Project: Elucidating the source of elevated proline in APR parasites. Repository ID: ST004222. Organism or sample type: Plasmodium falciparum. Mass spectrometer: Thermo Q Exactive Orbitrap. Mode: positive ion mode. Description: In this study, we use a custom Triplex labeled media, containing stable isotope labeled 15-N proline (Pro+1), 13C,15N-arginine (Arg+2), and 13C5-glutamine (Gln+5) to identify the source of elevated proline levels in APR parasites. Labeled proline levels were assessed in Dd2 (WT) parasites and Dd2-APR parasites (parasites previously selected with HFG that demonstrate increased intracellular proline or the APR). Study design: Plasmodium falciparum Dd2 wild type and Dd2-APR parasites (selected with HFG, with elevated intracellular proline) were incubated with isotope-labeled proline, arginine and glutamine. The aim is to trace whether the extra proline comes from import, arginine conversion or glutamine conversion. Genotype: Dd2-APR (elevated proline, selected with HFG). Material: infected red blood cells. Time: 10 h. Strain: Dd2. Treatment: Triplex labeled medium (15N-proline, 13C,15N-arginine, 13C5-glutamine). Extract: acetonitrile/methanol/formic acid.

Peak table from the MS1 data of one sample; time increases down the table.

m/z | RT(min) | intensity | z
676.133 | 2.33 | 3.6e5 | 1
615.788 | 2.33 | 2.6e5 | -
616.245 | 2.33 | 1.7e5 | -
74.463 | 2.34 | 2.9e5 | -
616.568 | 2.34 | 2.5e5 | -
616.136 | 2.34 | 3.3e5 | -
77.038 | 2.34 | 2.3e5 | -
617.233 | 2.35 | 2.0e5 | -
616.110 | 2.35 | 1.7e5 | -
519.908 | 2.35 | 1.6e5 | 2
637.308 | 2.35 | 1.5e5 | 1
617.127 | 2.35 | 1.6e5 | -
519.407 | 2.37 | 2.2e5 | -
172.133 | 2.37 | 1.8e5 | -
616.016 | 2.37 | 2.7e5 | -
616.219 | 2.38 | 3.2e5 | -
170.027 | 2.38 | 1.6e5 | -
74.574 | 2.38 | 2.2e5 | -
74.352 | 2.39 | 8.3e5 | -
72.460 | 2.39 | 3.6e5 | -
615.787 | 2.39 | 2.7e5 | -
557.158 | 2.39 | 2.1e5 | -
616.576 | 2.40 | 3.0e5 | -
74.352 | 2.41 | 7.6e5 | -
630.195 | 2.41 | 6.5e5 | -
70.240 | 2.41 | 2.3e5 | -
683.198 | 2.41 | 2.2e5 | -
615.775 | 2.41 | 3.0e5 | -
650.137 | 2.42 | 4.9e5 | -
110.020 | 2.42 | 3.3e5 | -
172.957 | 2.42 | 3.2e5 | -
182.985 | 2.42 | 2.5e5 | -
688.177 | 2.42 | 2.0e5 | -
548.930 | 2.42 | 1.8e5 | -
77.038 | 2.43 | 2.4e5 | -
631.195 | 2.44 | 2.3e5 | -
616.326 | 2.44 | 1.6e5 | -
74.125 | 2.45 | 1.6e5 | -
462.350 | 2.45 | 3.0e5 | -
415.212 | 2.45 | 3.0e5 | -
101.079 | 2.46 | 5.0e5 | -
616.580 | 2.47 | 2.7e5 | -
74.352 | 2.48 | 7.1e5 | -
687.173 | 2.48 | 4.7e5 | -
665.145 | 2.48 | 2.8e5 | -
70.240 | 2.48 | 2.5e5 | -
159.031 | 2.48 | 2.1e5 | -
74.125 | 2.48 | 1.7e5 | -
705.138 | 2.48 | 2.0e5 | -
74.352 | 2.49 | 6.7e5 | -
616.136 | 2.49 | 3.3e5 | -
150.068 | 2.49 | 2.0e5 | -
629.169 | 2.49 | 1.7e5 | -
577.448 | 2.50 | 3.0e5 | 2
181.159 | 2.50 | 2.1e5 | -
669.136 | 2.51 | 1.1e6 | -
216.196 | 2.51 | 1.1e6 | -
74.125 | 2.51 | 1.8e5 | -
686.179 | 2.52 | 5.0e5 | -
361.140 | 2.52 | 2.8e5 | -
637.307 | 2.52 | 2.7e5 | -
415.212 | 2.52 | 2.6e5 | -
548.428 | 2.52 | 2.5e5 | -
199.170 | 2.52 | 1.7e5 | -
217.199 | 2.53 | 1.7e5 | -
77.038 | 2.54 | 2.5e5 | -
664.510 | 2.55 | 2.3e5 | -
606.470 | 2.55 | 3.4e5 | 1
74.463 | 2.55 | 3.3e5 | -
635.490 | 2.56 | 2.4e5 | 2
606.970 | 2.56 | 2.3e5 | 2
665.013 | 2.56 | 2.1e5 | -
74.352 | 2.57 | 1.1e6 | -
616.017 | 2.58 | 3.6e5 | -
615.788 | 2.59 | 3.9e5 | -
72.571 | 2.59 | 2.1e5 | -
712.137 | 2.59 | 1.6e5 | -
72.460 | 2.59 | 5.7e5 | -
617.335 | 2.59 | 1.8e5 | -
72.682 | 2.60 | 1.8e5 | -
77.038 | 2.60 | 2.6e5 | -
154.042 | 2.62 | 5.9e5 | -
77.038 | 2.63 | 2.4e5 | -
713.145 | 2.63 | 1.8e5 | -
72.460 | 2.64 | 5.9e5 | -
74.685 | 2.64 | 1.6e5 | -
616.016 | 2.64 | 4.8e5 | -
74.351 | 2.64 | 4.1e5 | -
72.682 | 2.64 | 2.1e5 | -
415.212 | 2.65 | 2.1e5 | -
668.188 | 2.65 | 8.2e5 | -
72.571 | 2.65 | 2.3e5 | -
650.159 | 2.66 | 9.7e5 | -
72.460 | 2.66 | 6.5e5 | -
620.188 | 2.66 | 3.3e5 | -
462.350 | 2.66 | 3.0e5 | -
617.341 | 2.66 | 2.9e5 | -
674.185 | 2.66 | 2.4e5 | -
74.574 | 2.67 | 4.7e5 | -
154.293 | 2.67 | 3.3e5 | -
